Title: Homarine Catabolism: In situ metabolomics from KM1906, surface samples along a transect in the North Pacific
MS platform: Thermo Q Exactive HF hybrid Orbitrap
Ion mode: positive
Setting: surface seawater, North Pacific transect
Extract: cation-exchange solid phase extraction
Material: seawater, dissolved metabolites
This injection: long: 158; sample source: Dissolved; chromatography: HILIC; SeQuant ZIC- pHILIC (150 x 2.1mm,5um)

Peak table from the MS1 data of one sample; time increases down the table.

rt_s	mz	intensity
8	122.060	6.2e4
8	110.060	5.1e4
8	161.165	3.5e4
8	117.114	3.1e4
9	130.065	6.0e4
9	73.040	3.5e4
9	96.056	3.2e4
9	423.157	2.8e4
9	211.108	2.4e4
10	408.146	6.1e4
10	365.104	5.8e4
10	708.512	4.2e4
10	382.130	4.0e4
10	199.054	3.9e4
10	436.177	3.3e4
10	142.159	3.0e4
10	437.345	2.6e4
11	257.153	8.5e4
11	312.229	5.2e4
11	140.143	4.4e4
11	149.014	3.1e4
11	319.055	2.6e4
11	120.056	2.5e4
12	358.201	6.2e4
12	388.212	3.8e4
12	358.234	3.3e4
12	382.082	2.5e4
13	286.212	3.7e4
13	114.113	2.1e4
13	89.073	2.0e4
13	136.076	4.0e4
13	428.276	2.7e4
14	101.079	2.7e4
14	128.071	1.5e4
15	139.112	3.2e4
15	427.140	2.6e4
15	156.102	2.4e4
15	191.111	2.4e4
15	158.093	1.8e4
15	131.162	1.6e4
16	93.045	2.8e4
16	234.134	1.9e4
16	72.045	1.5e4
17	318.300	2.2e4
17	153.128	1.7e4
17	182.027	1.6e4
18	186.952	3.2e4
18	249.185	2.2e4
18	105.070	1.8e4
18	456.884	1.7e4
18	275.277	1.5e4
19	159.101	1.8e4
19	151.097	1.8e4
19	251.223	1.7e4
19	191.128	1.7e4
19	164.971	1.7e4
20	105.045	4.0e4
20	244.264	2.6e4
20	371.327	2.3e4
20	227.367	1.9e4
20	117.066	1.9e4
20	287.120	1.9e4
20	208.170	1.8e4
20	145.097	1.6e4
20	81.070	1.5e4
21	141.113	6.5e4
21	139.988	5.4e4
21	493.327	2.5e4
21	184.038	2.5e4
21	141.983	2.2e4
21	113.071	1.9e4
22	384.358	3.4e4
22	209.013	2.1e4
22	104.037	1.9e4
22	82.066	1.8e4
22	170.154	1.7e4
22	194.997	1.7e4
23	66.035	2.6e4
23	117.102	2.5e4
23	240.170	2.0e4
23	399.891	1.8e4
23	144.102	1.7e4
24	141.113	7.1e4
24	210.028	1.9e4
24	325.080	1.7e4
24	537.166	1.6e4
24	157.097	1.6e4
24	230.065	1.6e4
24	258.279	1.5e4
25	288.113	4.7e4
25	123.055	1.9e4
26	227.364	2.4e4
26	80.948	1.9e4
27	60.058	2.1e4
27	100.040	1.6e4
28	116.053	1.9e4
28	227.201	1.6e4
28	334.310	1.6e4
28	142.142	1.7e4
28	65.027	1.7e4
